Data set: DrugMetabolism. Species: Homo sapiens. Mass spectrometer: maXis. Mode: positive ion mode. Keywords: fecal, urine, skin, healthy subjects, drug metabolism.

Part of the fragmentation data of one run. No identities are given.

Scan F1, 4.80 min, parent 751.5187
# ProductMz	rel. int.
749.502	9
751.518	999

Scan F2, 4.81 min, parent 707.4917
# ProductMz	rel. int.
705.477	8
707.492	999

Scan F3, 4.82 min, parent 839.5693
# ProductMz	rel. int.
835.619	13
836.616	9
839.570	999

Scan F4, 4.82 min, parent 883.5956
# ProductMz	rel. int.
879.642	16
880.654	10
883.596	999

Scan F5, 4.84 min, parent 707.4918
# ProductMz	rel. int.
707.492	999

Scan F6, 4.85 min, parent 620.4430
# ProductMz	rel. int.
540.004	22
620.443	999

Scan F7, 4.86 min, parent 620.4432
# ProductMz	rel. int.
540.005	20
620.443	999

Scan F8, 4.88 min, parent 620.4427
# ProductMz	rel. int.
540.004	23
620.443	999

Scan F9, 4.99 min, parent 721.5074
# ProductMz	rel. int.
717.561	5
719.427	7
719.489	9
721.507	999

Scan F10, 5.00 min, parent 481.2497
# ProductMz	rel. int.
85.096	24
89.055	70
133.084	126
177.112	67
239.146	32
283.175	101
284.178	35
307.120	22
323.118	242
324.115	43
351.113	999
352.117	219
353.120	47
369.124	228
370.127	105
399.311	64
400.307	26
421.350	27
461.323	43
465.378	233
466.383	89
479.308	28
479.334	39
479.388	40
481.248	726

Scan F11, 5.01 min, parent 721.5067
# ProductMz	rel. int.
719.497	11
721.508	999

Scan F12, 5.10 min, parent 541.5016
# ProductMz	rel. int.
85.095	18
89.056	20
95.083	11
113.124	10
133.091	13
177.112	29
185.101	10
229.199	10
243.172	10
281.144	9
285.277	10
289.224	22
305.209	13
327.200	30
329.211	21
329.300	11
356.070	13
357.067	14
358.063	10
485.332	16
523.421	79
524.414	18
525.383	15
525.477	11
538.331	14
538.379	12
539.339	28
541.502	999

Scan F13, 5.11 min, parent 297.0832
# ProductMz	rel. int.
93.033	519
93.069	538
95.081	999
99.059	480
109.066	423
129.056	711
133.097	711
135.119	826
151.112	749
163.150	442
169.053	423
179.140	403
193.200	423
203.215	519
239.228	596
245.214	423
247.004	557
251.065	480
256.268	500
257.261	538
259.034	480
259.212	692
277.219	403
279.220	538
281.053	423
283.032	999
284.029	442
295.189	442

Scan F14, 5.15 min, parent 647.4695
# ProductMz	rel. int.
121.014	6
135.042	8
153.000	9
163.145	6
167.066	5
171.013	9
172.018	8
216.156	5
245.228	6
311.255	5
337.103	142
338.106	14
391.302	8
392.306	13
407.298	6
471.315	6
627.430	6
629.458	9
639.546	6
643.591	15
644.421	12
644.453	12
644.594	37
645.169	5
645.449	37
645.592	31
647.470	999

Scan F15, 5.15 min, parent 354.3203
# ProductMz	rel. int.
75.022	74
77.001	48
93.031	34
95.012	53
107.049	45
113.024	44
113.077	46
117.069	64
131.086	197
135.116	40
145.102	85
147.081	145
149.097	46
161.095	56
173.108	54
245.230	100
263.237	75
313.258	34
313.295	348
314.292	54
331.246	46
331.303	999
332.301	296
333.295	46
338.337	73
349.315	235
350.313	76
354.321	393

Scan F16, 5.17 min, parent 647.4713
# ProductMz	rel. int.
153.002	7
155.013	7
171.013	19
284.326	7
337.106	143
338.110	13
391.317	8
392.305	7
392.332	5
395.375	8
630.464	7
643.584	12
644.446	16
644.590	53
645.327	9
645.345	11
645.447	41
645.505	11
645.583	17
645.903	7
647.469	999

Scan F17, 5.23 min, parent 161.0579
# ProductMz	rel. int.
103.052	9
118.036	14
133.062	209
133.095	6
134.065	24
135.070	5
161.058	999

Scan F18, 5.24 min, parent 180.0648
# ProductMz	rel. int.
105.066	24
109.093	21
120.041	803
121.046	67
130.164	37
133.062	108
134.067	58
138.052	228
139.940	23
157.975	24
161.058	999
162.061	278
163.078	21
163.125	20
180.066	128

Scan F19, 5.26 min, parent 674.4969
# ProductMz	rel. int.
89.055	63
133.083	64
221.137	34
232.071	74
248.091	49
249.090	22
251.089	34
264.077	22
266.100	235
337.103	50
365.128	39
544.362	94
545.359	68
562.372	999
563.375	412
564.375	141
565.373	41
655.497	55
657.496	27
671.429	45
671.476	36
671.627	32
672.419	31
672.530	190
674.497	655

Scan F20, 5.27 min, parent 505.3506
# ProductMz	rel. int.
83.052	7
135.116	13
143.108	9
158.109	8
163.082	11
199.094	14
203.176	9
215.127	11
217.161	7
225.105	16
239.176	11
243.179	7
250.115	9
257.080	8
265.143	8
279.234	16
295.190	8
449.346	7
449.398	9
461.329	7
467.330	13
485.345	7
502.379	102
502.823	8
503.294	17
503.331	17
503.383	59
505.350	999

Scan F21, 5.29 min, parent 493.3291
# ProductMz	rel. int.
99.113	24
107.081	25
119.080	26
123.113	36
135.115	30
137.094	25
143.102	25
183.114	23
189.101	30
193.154	30
211.093	34
211.136	24
263.232	42
385.153	38
433.298	23
441.207	97
449.307	71
458.357	24
463.283	24
467.311	37
475.372	30
490.354	26
490.881	37
491.253	52
491.290	37
491.334	134
491.383	39
493.328	999

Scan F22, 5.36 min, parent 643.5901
# ProductMz	rel. int.
121.008	25
133.086	24
137.008	52
149.059	25
153.000	34
155.019	96
171.011	139
172.013	28
173.013	22
195.106	28
221.116	26
310.313	42
338.107	21
365.193	20
389.244	23
389.296	44
391.307	380
392.307	127
393.311	43
407.304	41
408.305	27
627.422	26
640.432	63
640.612	31
641.400	83
641.434	92
641.570	197
643.585	999

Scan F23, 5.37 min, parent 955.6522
# ProductMz	rel. int.
213.005	15
401.229	10
449.290	18
450.288	9
468.280	10
469.278	12
469.324	12
471.241	26
497.366	26
498.362	12
499.374	11
505.350	13
509.351	11
513.358	21
591.460	14
617.313	27
701.568	10
886.167	12
935.850	15
936.873	19
951.550	13
951.690	45
952.590	24
952.647	21
953.561	16
953.615	21
953.668	13
955.654	999

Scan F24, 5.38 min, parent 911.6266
# ProductMz	rel. int.
300.298	11
423.314	10
437.304	7
441.335	6
455.311	10
468.276	29
468.312	10
469.285	13
471.242	9
482.372	8
483.207	6
483.401	9
487.280	15
491.314	8
497.390	8
567.305	6
726.730	6
761.525	6
907.618	36
908.550	9
908.594	15
908.635	22
908.693	17
909.037	7
909.437	9
909.543	7
909.641	9
911.627	999

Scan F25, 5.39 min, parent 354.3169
# ProductMz	rel. int.
75.021	40
76.999	53
79.017	49
95.012	116
97.096	63
111.113	44
117.068	38
121.065	51
125.059	74
131.085	250
132.087	34
139.071	35
147.088	55
257.229	42
285.256	33
289.258	35
295.281	37
313.293	463
314.296	92
324.340	34
331.259	36
331.303	999
332.305	233
333.297	36
334.330	35
349.316	211
350.315	78
354.317	756

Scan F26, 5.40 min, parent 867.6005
# ProductMz	rel. int.
133.084	6
280.099	9
459.226	5
495.315	6
551.319	61
552.320	10
863.487	8
863.557	15
863.607	23
864.555	16
864.621	15
864.827	6
865.537	6
865.594	16
867.601	999

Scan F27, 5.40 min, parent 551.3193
# ProductMz	rel. int.
133.079	7
139.112	11
223.067	9
225.048	7
231.209	7
233.227	13
235.124	9
279.234	8
283.168	6
283.260	6
289.109	6
355.073	14
371.103	12
371.228	7
372.098	6
449.257	24
451.259	11
477.246	45
478.247	11
491.320	11
495.257	12
509.313	6
548.309	8
548.366	7
548.414	7
549.310	40
549.377	78
551.320	999

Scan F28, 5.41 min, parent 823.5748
# ProductMz	rel. int.
436.258	7
819.570	16
820.496	6
820.571	12
821.567	12
823.576	999

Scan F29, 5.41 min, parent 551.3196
# ProductMz	rel. int.
96.037	9
113.132	10
149.057	11
221.112	8
223.062	22
259.098	8
261.108	10
275.219	9
285.014	18
299.054	10
355.065	19
356.079	11
371.105	42
371.238	13
383.326	9
414.305	9
450.263	11
451.266	26
477.248	59
495.250	17
495.359	9
531.362	9
536.418	9
548.368	17
549.250	11
549.303	95
549.372	103
551.320	999

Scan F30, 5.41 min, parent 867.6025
# ProductMz	rel. int.
280.094	77
281.102	28
298.105	114
299.108	45
309.261	13
433.331	34
434.324	15
434.370	18
435.205	20
436.247	103
437.248	29
457.289	14
458.220	21
459.294	16
481.335	14
523.363	14
551.322	87
552.325	36
559.383	15
618.815	18
821.493	16
863.581	51
863.606	55
864.014	34
864.562	37
864.622	51
865.566	34
867.600	999

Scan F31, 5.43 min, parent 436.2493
# ProductMz	rel. int.
95.080	39
141.125	24
196.072	25
197.013	31
199.113	32
213.002	32
228.999	53
230.996	32
239.178	30
248.015	57
267.090	26
268.085	26
280.097	742
281.100	108
282.104	45
285.215	37
296.091	27
298.108	999
299.109	141
300.109	30
350.208	26
418.369	69
419.385	30
420.365	30
433.262	30
433.307	30
434.300	184
436.248	91

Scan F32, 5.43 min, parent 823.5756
# ProductMz	rel. int.
287.166	14
337.102	15
339.316	14
393.351	17
423.300	16
467.354	14
469.342	21
477.328	16
479.358	23
482.332	15
494.341	14
509.772	14
510.350	23
783.553	14
793.168	16
806.578	16
819.495	27
819.538	32
819.577	43
820.503	39
820.540	48
820.589	51
820.715	15
821.135	15
821.462	16
821.500	16
821.578	51
823.574	999

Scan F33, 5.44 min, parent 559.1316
# ProductMz	rel. int.
207.135	12
223.064	16
224.063	18
225.053	11
225.069	13
229.142	11
235.115	7
287.016	11
299.067	15
300.061	10
301.060	14
303.060	7
319.220	16
355.075	22
356.068	7
357.066	30
358.062	10
373.103	52
374.098	16
375.095	9
443.332	8
511.357	7
539.439	10
554.755	9
556.402	16
556.438	8
557.376	30
559.133	999

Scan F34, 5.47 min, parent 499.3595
# ProductMz	rel. int.
111.074	6
163.149	9
171.017	8
207.100	9
245.135	6
249.144	6
251.112	7
278.235	9
287.026	7
305.230	8
307.226	7
313.279	7
370.854	7
381.289	8
413.313	7
440.326	7
440.352	6
465.340	15
476.397	7
481.354	10
483.352	8
496.296	9
496.348	19
496.389	7
497.278	11
497.362	212
497.656	7
499.361	999

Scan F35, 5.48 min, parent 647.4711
# ProductMz	rel. int.
117.087	10
121.008	7
137.003	7
153.004	6
171.016	29
172.012	10
173.006	10
186.115	6
277.108	10
337.104	102
338.105	11
343.221	6
345.193	6
347.178	11
349.205	6
391.306	20
392.306	45
393.297	6
409.298	7
587.355	7
643.590	11
644.413	8
644.466	26
644.591	111
645.362	8
645.442	32
645.588	50
647.470	999

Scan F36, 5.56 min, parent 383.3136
# ProductMz	rel. int.
85.062	13
86.093	11
118.981	10
121.099	11
137.030	11
147.124	11
149.130	15
162.136	11
189.161	19
199.148	22
201.021	13
229.057	13
229.193	12
233.040	13
324.326	33
325.325	16
338.341	15
360.350	11
363.286	15
363.323	13
364.325	18
365.292	19
381.130	11
381.191	11
381.291	37
381.329	177
381.447	11
383.314	999

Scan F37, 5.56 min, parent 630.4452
# ProductMz	rel. int.
81.027	172
115.069	225
117.087	999
157.103	240
175.132	567
186.122	654
215.141	477
223.068	307
233.173	512
244.165	477
273.186	195
291.217	205
299.060	472
302.212	165
331.200	180
355.069	312
356.073	160
371.103	667
372.102	200
389.259	240
439.365	190
445.117	240
563.371	310
621.446	205
627.359	165
627.438	834
628.427	305
630.444	200

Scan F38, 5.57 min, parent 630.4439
# ProductMz	rel. int.
81.027	250
115.073	207
117.089	525
157.099	307
157.120	196
175.131	313
176.137	187
185.109	225
186.122	999
215.143	631
223.060	207
225.042	180
233.174	329
244.164	192
299.070	174
331.207	167
355.070	625
356.072	162
371.103	782
372.102	273
373.100	153
389.248	174
505.334	194
511.375	171
621.413	205
627.438	517
628.417	381
628.457	289

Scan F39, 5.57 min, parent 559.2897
# ProductMz	rel. int.
81.068	18
120.075	16
156.053	16
169.093	16
186.059	18
197.108	17
203.126	15
207.096	22
210.103	17
233.120	25
261.140	26
267.187	20
279.709	17
289.169	20
298.134	28
321.302	17
373.306	16
411.363	38
419.303	17
435.341	18
467.337	17
490.213	18
515.288	16
539.402	19
556.425	117
557.304	25
557.401	176
559.290	999

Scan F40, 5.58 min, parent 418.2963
# ProductMz	rel. int.
83.081	83
89.056	34
97.096	33
120.041	252
121.048	45
125.093	476
126.095	24
138.052	999
139.056	55
148.047	31
150.056	24
162.053	58
180.067	36
190.124	38
218.116	313
219.122	32
236.127	666
237.130	106
244.132	60
262.145	75
276.193	146
277.203	33
280.154	440
281.156	105
374.272	63
399.326	41
400.291	26
418.296	86

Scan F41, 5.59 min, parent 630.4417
# ProductMz	rel. int.
99.079	310
115.069	535
117.089	785
156.093	243
157.101	396
175.134	196
185.117	375
186.120	999
214.134	368
215.147	410
223.060	425
233.175	218
244.168	268
273.178	282
291.201	268
299.071	257
355.075	888
357.071	196
371.097	657
373.097	332
389.249	303
425.345	225
431.083	200
443.266	200
445.114	235
505.335	260
627.418	757
630.442	428

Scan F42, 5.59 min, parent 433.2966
# ProductMz	rel. int.
138.052	29
180.982	31
194.991	52
196.972	31
197.012	149
198.014	29
198.989	44
210.993	70
213.006	124
214.989	62
216.999	25
229.002	140
230.002	35
247.012	139
267.089	64
268.091	33
281.084	38
281.107	102
282.103	44
283.085	55
297.091	32
311.273	40
317.088	41
395.334	25
417.338	40
431.311	124
431.354	40
433.299	999

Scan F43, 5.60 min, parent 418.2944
# ProductMz	rel. int.
120.041	273
125.093	342
127.105	51
133.086	63
138.053	999
139.054	94
147.112	60
150.056	69
169.109	51
205.119	54
213.009	58
218.120	206
219.114	127
226.128	62
236.127	366
237.137	58
241.200	51
251.250	87
262.151	96
276.202	129
277.196	89
280.155	510
374.267	87
397.393	51
405.286	52
416.320	54
416.387	62
418.300	226

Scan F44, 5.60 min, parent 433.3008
# ProductMz	rel. int.
138.053	29
182.993	21
194.996	24
197.008	103
198.991	62
210.987	36
213.002	116
214.982	50
229.001	145
230.002	24
231.018	66
232.996	58
247.011	170
250.144	27
255.209	24
267.087	79
281.108	146
282.107	41
283.086	57
297.098	48
301.094	26
311.276	52
351.189	48
363.247	22
413.317	22
414.301	22
431.310	72
433.301	999

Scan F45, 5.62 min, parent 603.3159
# ProductMz	rel. int.
108.085	15
131.074	13
133.083	14
149.099	13
153.086	14
164.078	14
179.179	17
223.065	16
229.006	20
237.073	16
261.104	17
271.220	16
272.200	14
287.154	14
295.206	14
365.138	14
391.295	21
464.327	14
481.282	18
483.369	45
497.595	14
586.452	14
599.451	15
600.456	107
601.302	18
601.352	14
601.430	174
603.315	999

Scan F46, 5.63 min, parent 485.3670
# ProductMz	rel. int.
138.121	103
145.100	134
162.044	117
171.009	96
209.153	141
219.195	93
223.095	100
227.074	148
227.098	103
236.135	90
244.217	121
281.246	96
285.148	100
298.367	117
305.154	96
351.188	100
369.183	96
427.361	107
438.385	103
451.315	121
464.380	121
465.361	141
466.349	100
469.383	148
470.338	117
472.380	93
482.370	861
483.380	999

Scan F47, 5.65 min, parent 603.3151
# ProductMz	rel. int.
87.038	16
108.079	31
117.085	18
157.115	18
175.131	44
213.016	15
228.082	13
233.171	19
234.986	14
261.106	13
272.195	18
291.222	16
322.170	14
355.283	15
385.286	13
422.213	13
429.361	17
437.346	13
483.371	20
523.356	17
525.427	16
600.326	15
600.379	34
600.409	20
600.458	51
601.315	33
601.419	74
603.316	999

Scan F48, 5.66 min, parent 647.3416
# ProductMz	rel. int.
108.082	79
115.075	27
117.087	124
118.088	23
137.104	51
155.017	25
157.123	27
171.012	33
175.131	121
204.154	32
233.175	92
262.196	24
291.221	22
337.105	155
349.258	20
367.268	16
391.307	64
392.309	31
393.297	23
643.590	43
644.436	18
644.478	42
644.590	109
645.391	16
645.435	47
645.471	44
645.585	53
647.341	999

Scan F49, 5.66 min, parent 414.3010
# ProductMz	rel. int.
85.095	98
120.040	79
137.129	173
138.053	511
139.111	376
159.114	163
160.116	107
173.128	156
189.162	121
201.161	142
213.165	196
214.164	77
240.144	159
255.210	77
256.212	93
258.148	156
273.217	75
276.162	184
278.134	82
297.256	89
327.310	110
354.320	93
395.369	999
396.367	343
396.405	131
412.292	147
412.348	114
412.384	124

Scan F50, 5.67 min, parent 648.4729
# ProductMz	rel. int.
87.040	124
99.076	120
101.093	140
108.082	327
115.073	116
117.087	693
118.091	100
137.104	230
157.123	136
166.128	246
175.131	856
195.147	105
204.156	341
233.176	441
234.176	80
262.199	177
291.217	95
309.226	86
337.106	999
338.108	83
349.259	85
367.270	117
527.390	135
644.597	134
645.424	150
645.483	134
645.597	200
646.411	79

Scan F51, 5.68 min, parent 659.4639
# ProductMz	rel. int.
81.029	101
117.087	605
133.084	133
157.105	178
157.116	244
175.133	455
186.124	999
206.136	144
215.144	503
234.180	137
244.167	749
273.189	388
274.188	120
311.217	101
387.233	135
389.252	207
447.297	304
448.305	137
467.311	101
485.394	110
505.334	165
563.377	185
621.422	251
656.422	257
656.474	268
657.426	241
657.493	634
659.460	374
